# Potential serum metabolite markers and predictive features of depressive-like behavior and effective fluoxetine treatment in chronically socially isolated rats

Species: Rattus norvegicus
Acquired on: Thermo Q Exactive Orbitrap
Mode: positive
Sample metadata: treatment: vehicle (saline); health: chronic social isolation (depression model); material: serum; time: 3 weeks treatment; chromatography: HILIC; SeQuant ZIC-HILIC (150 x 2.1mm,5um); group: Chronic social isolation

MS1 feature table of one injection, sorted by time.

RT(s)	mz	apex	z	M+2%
1405	83.068	8.1e4	-	-
1405	195.993	2.6e4	-	-
1405	153.032	2.0e4	-	-
1405	149.023	1.8e4	-	-
1405	153.993	1.8e4	-	-
1405	96.057	1.7e4	-	-
1405	241.082	1.6e4	-	-
1408	256.263	1.9e4	-	-
1408	143.081	1.8e4	-	-
1408	167.106	1.8e4	-	-
1408	206.154	1.6e4	-	-
1412	83.041	2.2e4	-	-
1412	115.069	1.7e4	-	-
1412	164.107	1.6e4	-	-
1415	134.060	1.6e4	-	-
1418	130.159	5.8e5	-	-
1418	90.055	4.1e5	-	-
1418	195.122	3.2e5	-	-
1418	60.056	3.2e5	-	-
1418	238.086	7.1e4	1	-
1418	371.315	6.7e4	-	-
1418	83.052	6.5e4	-	-
1418	250.177	5.2e4	-	-
1418	236.083	4.5e4	-	-
1418	236.164	2.4e4	-	-
1418	134.081	2.3e4	-	-
1418	115.054	2.0e4	-	-
1418	133.086	2.0e4	-	-
1418	144.138	1.8e4	-	-
1418	175.119	1.8e4	-	-
1418	214.253	1.6e4	-	-
1418	233.115	1.6e4	-	-
1422	118.086	1.3e6	-	-
1422	124.039	1.9e5	-	-
1422	135.003	1.2e5	-	-
1422	145.097	2.0e4	-	-
1422	227.033	1.7e4	-	-
1425	61.029	1.8e5	-	-
1425	83.074	2.2e4	-	-
1425	216.922	2.1e4	-	-
1425	220.934	1.6e4	-	-
1425	62.037	1.6e4	-	-
1428	92.110	1.7e4	-	-
1431	156.102	1.8e4	-	-
1435	90.091	6.2e5	-	-
1435	132.102	4.9e5	-	-
1435	90.055	3.6e5	-	-
1435	82.065	2.3e4	-	-
1435	132.987	1.9e4	-	-
1435	148.075	1.6e4	-	-
1438	88.076	1.1e6	-	-
1438	84.081	9.2e5	-	-
1438	74.060	3.9e5	-	-
1438	102.055	3.0e5	-	-
1438	114.091	2.8e5	1	-
1438	141.113	2.6e5	-	-
1438	124.089	2.2e5	-	-
1438	88.112	1.5e5	-	-
1438	168.123	1.4e5	-	-
1438	69.045	1.2e5	-	-
1438	212.149	8.2e4	-	-
1438	413.265	4.8e4	-	-
1438	186.018	2.4e4	-	-
1438	163.133	2.4e4	-	-
1438	123.091	1.7e4	-	-
1438	190.071	1.7e4	-	-
1438	152.100	1.7e4	-	-
1438	200.128	1.6e4	-	-
1441	239.097	4.3e4	-	-
1441	83.022	1.9e4	-	-
1441	132.077	1.8e4	-	-
1441	95.024	1.6e4	-	-
1448	140.070	1.8e4	-	-
1448	128.015	1.7e4	-	-
1451	90.055	3.6e5	-	-
1451	61.029	2.0e5	-	-
1451	190.979	7.6e4	-	-
1451	192.976	5.6e4	-	-
1451	194.975	3.1e4	-	-
1451	204.995	2.8e4	-	-
1451	238.082	2.3e4	-	-
1451	121.101	1.6e4	-	-
1455	83.068	7.2e4	-	-
1458	270.977	2.0e4	-	-
1458	193.143	1.8e4	-	-
1461	84.057	4.0e5	-	-
1461	83.080	3.0e4	-	-
1461	342.336	1.6e4	-	-
1465	64.016	8.5e5	-	-
1465	60.081	5.6e4	-	-
1465	188.128	2.2e4	-	-
1468	83.080	3.9e4	-	-
1474	83.040	5.1e4	-	-
1474	91.058	2.1e4	-	-
1481	77.070	3.4e4	-	-
1481	133.063	1.9e4	-	-
1484	105.042	9.5e5	-	-
1484	84.057	4.4e5	-	-
1484	144.102	1.0e5	-	-
1484	100.079	2.9e4	-	-
1484	286.237	2.2e4	-	-
1484	123.091	1.9e4	-	-
1488	144.982	8.4e5	-	-
1488	90.055	3.1e5	-	-
1488	60.045	2.7e5	-	-
1488	72.081	1.8e5	-	-
1488	172.096	1.8e4	-	-
1488	195.138	1.6e4	-	-
1491	232.112	5.9e4	-	-
1494	83.068	6.6e4	-	-
1494	183.989	5.1e4	-	-
1494	83.080	4.1e4	-	-
1494	165.112	2.0e4	-	-
1494	134.081	1.8e4	-	-
1498	196.004	9.6e4	-	-
1498	137.998	5.9e4	-	-
1501	74.096	1.4e6	-	-
1501	181.988	3.3e5	-	-
1501	153.993	5.7e4	-	-
1501	115.054	1.8e4	-	-
1501	140.961	1.7e4	-	-
1501	179.025	1.7e4	-	-
1504	195.020	1.6e4	-	-
1511	223.014	2.8e4	-	-
1511	109.521	2.4e4	-	-
1514	297.241	1.6e4	-	-
1521	83.040	4.2e4	-	-
1521	106.052	3.2e4	-	-
1521	240.101	2.5e4	-	-
1521	119.060	1.7e4	-	-
1524	105.042	7.6e5	-	-
1524	96.057	2.8e4	-	-
1524	238.082	2.1e4	-	-
1524	89.042	1.6e4	-	-
1528	82.048	2.5e5	-	-
1528	67.042	1.6e5	-	-
1535	72.081	1.7e5	-	-
1535	138.091	5.8e4	-	-
1538	84.057	4.6e5	-	-
1541	228.007	3.2e4	-	-
1541	133.063	2.2e4	-	-
1541	376.320	1.6e4	-	-
1545	105.042	6.8e5	-	-
1545	74.060	3.5e5	-	-
1545	69.045	9.1e4	-	-
1545	83.068	7.4e4	-	-
1545	157.006	5.5e4	-	-
1545	165.046	2.7e4	-	-
1545	208.133	1.9e4	-	-
1545	193.143	1.8e4	-	-
1545	183.985	1.6e4	-	-
1548	130.159	4.9e5	-	-
1548	130.086	2.9e5	-	-
1548	67.042	1.9e5	-	-
1551	61.029	1.2e5	-	-
1558	141.113	2.1e5	-	-
1558	83.052	8.0e4	-	-
1558	96.057	1.9e4	-	-
1558	123.091	1.9e4	-	-
1558	175.954	1.7e4	-	-
1561	64.016	6.5e5	-	-
1561	83.040	4.9e4	-	-
1561	238.079	1.7e4	-	-
1565	83.058	4.2e5	-	-
1568	127.072	1.7e4	-	-
1572	132.102	5.0e5	-	-
1572	83.053	6.8e4	-	-
1572	96.057	2.3e4	-	-
1575	60.056	2.2e5	-	-
1575	67.042	1.7e5	-	-
1575	83.065	8.4e4	-	-
1575	83.068	6.7e4	-	-
1575	133.063	2.9e4	-	-
1578	100.079	2.0e4	-	-
1585	60.056	2.2e5	-	-
1585	106.052	4.7e4	-	-
1595	138.066	2.2e4	-	-
1605	125.015	2.2e5	-	-
1605	83.043	1.7e4	-	-
1609	83.058	5.3e5	-	-
1609	106.052	5.4e4	-	-
1609	238.086	3.2e4	-	-
1609	241.082	1.6e4	-	-
1612	64.016	7.0e5	-	-
1612	84.057	5.4e5	-	-
1612	165.925	2.9e4	-	-
1615	123.055	3.7e5	-	-
1615	88.039	3.6e5	-	-
1615	83.081	3.6e4	-	-
1615	105.953	1.9e4	-	-
1615	97.063	1.8e4	-	-
1615	104.037	1.7e4	-	-
1615	186.112	1.6e4	-	-
1622	82.053	3.9e4	-	-
1622	83.085	1.8e4	-	-
1626	67.042	2.0e5	-	-
1626	60.081	4.6e4	-	-
1626	133.063	2.9e4	-	-
1626	121.072	2.4e4	-	-
1626	192.944	2.3e4	-	-
1632	84.057	5.9e5	-	-
1632	60.056	1.7e5	-	-
1632	83.080	5.9e4	-	-
1632	250.902	1.9e4	-	-
1632	308.279	1.7e4	-	-
1632	230.247	1.6e4	-	-
1636	88.039	4.6e5	-	-
1636	116.070	4.6e5	-	-
1636	110.060	4.0e4	-	-
1639	118.086	9.3e5	-	-
1639	60.045	4.2e5	-	-
1639	68.050	2.2e4	-	-
1642	85.039	2.5e4	-	-
1646	67.042	2.2e5	-	-
1646	83.040	5.4e4	-	-
1649	130.086	3.5e5	-	-
1649	72.081	1.7e5	-	-
1649	83.049	4.2e4	-	-
1652	74.060	1.8e5	-	-
1652	218.138	1.6e4	-	-
1656	83.058	5.6e5	-	-
1656	83.052	7.7e4	-	-
1659	84.057	6.2e5	-	-
1659	64.016	4.6e5	-	-
1659	133.063	2.9e4	-	-
1659	165.112	1.6e4	-	-
1662	106.052	6.4e4	-	-
1662	388.253	1.6e4	-	-
1666	60.045	6.2e5	-	-
1666	84.057	5.9e5	-	-
1666	60.056	1.4e5	-	-
1666	83.039	5.9e4	-	-
1666	241.001	1.9e4	-	-
1669	74.096	7.9e5	-	-
1669	130.086	3.9e5	-	-
1669	96.057	3.7e4	-	-
1669	191.962	2.5e4	-	-
1672	83.057	6.9e5	-	-
1672	132.102	6.1e5	-	-
1672	72.081	1.6e5	-	-
1672	200.128	1.9e4	-	-
1679	84.057	7.7e5	-	-
1679	106.052	6.2e4	-	-
1682	144.982	1.1e6	-	-
1682	118.086	1.1e6	-	-
1682	88.039	6.0e5	-	-
1682	86.096	5.0e5	1	-
1682	108.068	4.0e5	-	-
1682	67.042	2.5e5	1	-
1682	390.336	1.7e5	-	-
1682	144.102	1.5e5	-	-
1682	83.080	7.3e4	-	-
1682	238.103	4.9e4	-	-
1682	146.117	3.7e4	-	-
1682	200.237	3.4e4	-	-
1682	140.068	3.2e4	-	-
1682	228.268	2.8e4	-	-
1682	382.330	2.2e4	-	-
1682	283.262	2.2e4	-	-
1682	140.010	2.0e4	-	-
1682	163.030	1.9e4	-	-
1682	137.998	1.7e4	-	-
1686	84.081	6.5e5	-	-
1686	132.102	6.1e5	-	-
1686	130.086	4.5e5	-	-
1686	79.029	3.9e5	1	-
1686	102.091	2.3e5	-	-
1686	240.105	2.7e4	-	-
1686	95.056	2.3e4	-	-
1686	105.104	1.6e4	-	-
1689	64.016	5.3e5	-	-
1689	115.050	2.1e4	-	-
1689	223.884	1.7e4	-	-
1693	99.055	1.6e4	-	-
1696	110.020	2.3e5	-	-
1696	213.982	8.9e4	-	-
1696	133.063	3.4e4	-	-
1696	199.975	2.5e4	-	-
1696	174.953	2.4e4	-	-
1696	122.060	1.6e4	-	-
1696	357.355	1.6e4	-	-
1699	118.086	9.4e5	-	-
1699	116.070	5.4e5	-	-
1699	100.079	3.1e4	-	-
1699	232.988	2.1e4	-	-
1706	74.096	5.5e5	-	-
1706	109.022	1.9e4	-	-
1710	172.956	5.1e4	-	-
1710	62.043	3.1e4	-	-
1710	340.320	2.2e4	-	-
1710	121.039	2.0e4	-	-
1713	84.057	8.7e5	1	-
1713	84.081	6.6e5	-	-
1713	102.066	3.3e5	-	-
1713	101.071	1.7e5	-	-
1713	100.072	4.1e4	-	-
1713	786.598	2.2e4	-	-
1713	109.521	1.7e4	-	-
1716	64.016	4.0e5	-	-
1716	810.597	2.5e4	-	-
1716	130.533	2.3e4	-	-
1716	112.039	2.2e4	-	-
1716	282.278	2.2e4	-	-
1716	130.050	1.7e4	-	-
1716	354.336	1.6e4	-	-
1716	256.263	1.6e4	-	-
1720	215.979	2.3e4	-	-
1720	241.001	1.9e4	-	-
1720	76.076	1.7e4	-	-
1720	62.037	1.7e4	-	-
1720	110.522	1.7e4	-	-
1723	447.345	1.8e4	-	-
1730	88.039	5.9e5	1	-
1730	663.452	1.6e4	-	-
1733	60.045	1.3e6	1	-
1733	118.086	1.0e6	-	-
1733	84.057	8.9e5	-	-
1733	368.352	1.6e5	-	-
1733	367.339	8.0e4	-	-
1733	83.040	7.9e4	-	-
1733	83.071	5.9e4	-	-
1733	758.566	4.3e4	1	-
1733	156.042	4.0e4	-	-
1733	356.351	4.0e4	-	-
1733	71.013	3.8e4	-	-
1733	760.580	2.4e4	-	-
1737	61.040	1.5e6	-	-
1737	83.053	1.5e5	-	-
1737	83.069	1.3e5	-	-
1737	83.010	2.1e4	-	-
1744	83.081	7.3e4	-	-
1747	88.039	4.8e5	-	-
1747	83.073	5.8e4	-	-
1747	83.075	4.4e4	-	-
1747	83.043	3.4e4	-	-
1751	84.057	8.3e5	-	-
1754	342.336	7.1e5	1	-
1754	366.336	4.2e5	-	-
1754	370.367	3.3e5	1	-
1754	83.051	1.5e5	-	-
1754	83.068	1.2e5	-	-
1754	166.041	9.8e4	-	-
1754	391.339	7.1e4	-	-
1754	369.354	4.9e4	-	-
1754	782.565	3.4e4	-	-
1754	129.138	3.1e4	-	-
1754	100.079	3.0e4	-	-
1754	149.071	2.2e4	-	-
1754	230.915	2.0e4	-	-
1758	127.039	4.0e4	-	-
1758	90.977	2.1e4	-	-
1761	145.049	9.3e4	-	-
1761	83.040	7.7e4	-	-
1761	76.039	4.1e4	-	-
1761	131.533	2.2e4	-	-
1764	61.048	4.5e4	-	-
1764	124.089	4.1e4	-	-
1764	256.175	2.6e4	-	-
1764	122.079	2.1e4	-	-
1764	142.086	1.6e4	-	-
1771	118.086	8.2e5	-	-
1771	74.096	3.6e5	-	-
1771	72.081	1.3e5	-	-
1775	88.039	5.7e5	-	-
1775	83.081	6.2e4	-	-
1775	94.065	2.6e4	-	-
1775	189.080	2.6e4	-	-
1782	100.079	3.3e4	-	-
1785	61.040	1.3e6	-	-
1785	74.096	4.3e5	-	-
1785	101.079	3.0e5	-	-
1789	100.079	3.4e4	-	-
1792	118.086	7.5e5	-	-
1792	64.016	2.6e5	-	-
1792	100.072	3.6e4	-	-
1796	90.055	4.1e5	-	-
1796	96.057	3.0e4	-	-
1799	83.068	6.8e4	-	-
1799	148.993	6.3e4	-	-
1803	118.086	8.0e5	-	-
1803	132.102	5.9e5	-	-
1803	172.152	1.6e4	-	-
1806	116.070	6.4e5	-	-
1806	90.055	4.6e5	-	-
1806	130.086	4.3e5	-	-
1806	82.048	2.9e5	-	-
1806	133.063	2.2e4	-	-
1810	132.102	6.8e5	-	-
1813	106.052	4.3e4	-	-
1817	88.039	6.2e5	-	-
1817	95.057	1.9e4	-	-
1827	178.122	1.6e4	-	-
1831	83.058	4.0e5	-	-
1838	83.080	3.8e4	-	-
1841	108.068	3.7e5	-	-
1841	74.096	3.2e5	-	-
1841	82.048	2.6e5	-	-
1841	100.072	2.1e4	-	-
1841	344.342	2.0e4	-	-
1841	133.063	1.8e4	-	-
